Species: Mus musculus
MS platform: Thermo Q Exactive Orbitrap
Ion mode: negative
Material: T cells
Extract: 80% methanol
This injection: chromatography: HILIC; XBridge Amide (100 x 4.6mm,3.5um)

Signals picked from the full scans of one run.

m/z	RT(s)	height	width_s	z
89.047	268	1.0e5	27	-
140.919	268	6.3e4	29	-
178.988	268	3.1e4	36	-
80.917	269	2.5e5	39	-
142.917	269	4.8e4	34	-
194.962	269	3.3e4	53	-
217.017	269	3.0e4	48	-
164.065	271	3.2e4	89	-
128.018	271	2.6e4	14	-
157.051	273	9.7e4	82	-
209.045	273	4.8e4	63	-
115.059	273	3.9e4	128	-
131.054	273	2.7e4	31	-
78.919	275	2.2e5	39	-
121.025	275	2.0e5	27	-
116.068	275	9.7e4	51	-
124.051	275	2.6e4	15	-
158.061	275	2.3e4	19	-
130.082	276	3.3e5	38	-
120.994	276	6.7e4	26	-
131.066	276	3.2e4	27	-
182.057	276	2.8e4	101	-
83.050	276	2.4e4	21	-
89.002	278	9.2e4	14	-
119.030	278	4.6e4	51	-
181.072	278	4.5e4	103	-
169.992	278	3.3e4	56	-
118.898	278	2.4e4	10	-
728.563	280	4.2e4	44	-
89.035	280	3.1e4	12	-
125.044	280	2.4e4	41	-
187.051	280	2.4e4	36	-
129.933	281	1.7e5	17	-
115.941	281	5.6e4	46	-
62.021	281	4.4e4	24	-
189.067	281	3.1e4	132	-
163.080	281	2.7e4	70	-
127.040	283	1.7e5	38	1
89.113	283	1.6e5	15	-
144.041	283	7.4e4	19	-
193.071	283	4.8e4	36	-
124.051	283	3.1e4	62	-
129.052	283	2.4e4	19	-
141.193	283	2.1e4	21	-
131.229	283	2.0e4	10	-
130.243	285	2.2e5	15	-
130.104	285	7.2e4	31	-
89.034	285	5.6e4	16	-
156.997	285	4.7e4	38	-
158.912	285	4.1e4	109	-
119.031	285	3.5e4	9	-
214.049	285	2.5e4	36	-
207.051	285	2.2e4	31	-
130.082	287	3.0e5	26	-
116.086	287	2.7e4	58	-
217.083	287	2.7e4	17	-
126.039	287	2.6e4	22	-
134.054	287	2.5e4	19	-
192.088	287	2.3e4	19	-
89.003	288	8.3e4	12	-
89.048	288	6.2e4	15	-
119.017	288	4.9e4	142	-
157.098	288	3.4e4	83	-
129.061	288	3.2e4	21	-
116.068	290	9.6e4	50	-
119.031	290	4.7e4	7	-
234.108	290	3.0e4	75	-
132.067	290	2.5e4	10	-
194.906	290	2.2e4	21	-
165.078	292	3.7e4	72	-
200.140	292	2.4e4	21	-
61.020	292	2.2e4	10	-
130.243	294	1.8e5	14	-
416.022	294	1.1e5	103	-
227.083	294	3.2e4	55	-
233.154	294	3.0e4	123	-
257.162	294	2.0e4	43	-
116.929	295	8.1e4	86	-
127.997	295	2.7e4	27	-
135.020	295	2.6e4	31	-
198.054	295	2.4e4	12	-
204.096	297	4.2e4	50	-
229.098	297	2.6e4	80	-
220.887	297	2.5e4	65	-
217.119	297	2.3e4	14	-
126.936	297	2.2e4	98	-
293.125	299	2.3e4	15	-
179.093	299	2.2e4	31	-
176.093	300	2.7e4	14	-
167.083	300	2.4e4	43	-
790.561	302	2.3e4	22	-
185.155	302	2.0e4	19	-
116.972	304	1.7e5	134	-
265.075	304	5.9e4	82	-
212.104	304	4.0e4	114	-
243.081	304	3.6e4	92	-
191.108	304	3.1e4	106	-
142.041	304	2.7e4	87	-
156.103	304	2.4e4	77	-
181.098	304	2.4e4	51	-
861.556	304	2.2e4	31	-
203.092	305	3.8e5	60	-
144.041	305	8.8e4	60	-
134.943	305	7.4e4	72	-
158.939	305	5.9e4	77	-
332.059	305	5.3e4	56	-
254.968	305	5.2e4	75	-
158.995	305	4.4e4	53	-
84.009	305	3.9e4	33	-
165.019	305	3.4e4	29	-
156.984	305	3.4e4	43	-
179.083	305	3.1e4	111	-
100.040	305	3.0e4	74	-
129.061	305	3.0e4	14	-
170.082	305	2.8e4	125	-
180.078	305	2.5e4	60	-
835.538	305	2.3e4	27	-
336.971	305	2.2e4	22	-
137.044	305	2.2e4	36	-
132.946	307	2.0e5	120	-
110.899	307	7.7e4	67	-
293.176	307	6.2e4	36	-
135.050	307	3.2e4	67	-
199.134	307	2.6e4	103	-
175.061	307	2.3e4	12	-
195.077	307	2.3e4	14	-
159.992	307	2.0e4	55	-
192.067	309	3.7e5	84	-
374.245	309	1.7e5	7	-
410.222	309	1.1e5	10	-
885.555	309	4.3e4	38	1
154.062	309	3.8e4	139	-
228.043	309	3.6e4	53	-
412.219	309	3.4e4	15	-
141.011	309	2.7e4	9	-
135.971	309	2.5e4	17	-
130.051	311	3.4e5	44	-
130.244	311	1.6e5	7	-
89.113	311	1.1e5	7	-
108.045	311	2.2e4	53	-
130.243	312	2.3e5	15	-
89.113	312	1.6e5	17	-
116.203	312	8.0e4	15	-
760.519	312	2.7e4	29	-
158.061	312	2.6e4	75	-
126.039	312	2.5e4	60	-
129.210	312	2.3e4	27	-
129.933	314	1.9e5	10	-
88.937	314	1.4e5	17	-
788.550	314	1.0e5	27	1
208.073	314	4.9e4	80	-
319.130	314	3.5e4	89	-
118.898	314	3.0e4	36	-
192.088	314	2.2e4	39	-
128.902	314	2.1e4	24	-
166.051	316	5.1e4	34	-
139.976	316	3.6e4	79	-
111.009	316	3.6e4	94	-
863.570	316	2.9e4	27	-
329.152	316	2.7e4	43	-
85.030	317	2.0e5	44	-
159.066	317	1.5e5	50	-
285.126	317	4.7e4	24	-
836.548	317	2.9e4	15	-
97.066	317	2.4e4	27	-
123.020	319	3.4e4	171	-
215.092	319	2.5e4	41	-
188.093	319	2.2e4	19	-
271.228	319	2.1e4	7	-
143.071	321	2.0e5	89	-
168.067	321	7.3e4	39	-
122.976	321	2.7e4	29	-
125.044	321	2.4e4	62	-
130.082	323	3.0e5	27	-
87.045	323	1.4e5	41	-
130.127	323	1.3e5	39	-
160.911	323	3.6e4	67	-
311.296	323	2.6e4	108	-
131.066	323	2.2e4	15	-
137.044	323	2.2e4	46	-
217.119	323	2.2e4	12	-
170.057	323	2.1e4	17	-
136.007	323	2.1e4	44	-
169.012	324	7.8e4	31	-
86.025	324	4.8e4	226	-
184.986	326	7.1e4	29	-
89.996	326	5.3e4	82	-
200.129	328	1.3e5	48	-
238.994	328	6.3e4	133	-
266.161	328	5.6e4	46	-
156.998	328	5.2e4	72	-
92.012	328	3.8e4	36	-
129.060	328	3.2e4	15	-
130.103	329	6.5e4	7	-
89.034	329	4.6e4	31	-
144.967	329	4.5e4	39	-
267.090	329	4.0e4	67	-
462.261	329	3.9e4	15	-
242.116	329	3.8e4	38	-
93.009	329	3.7e4	67	-
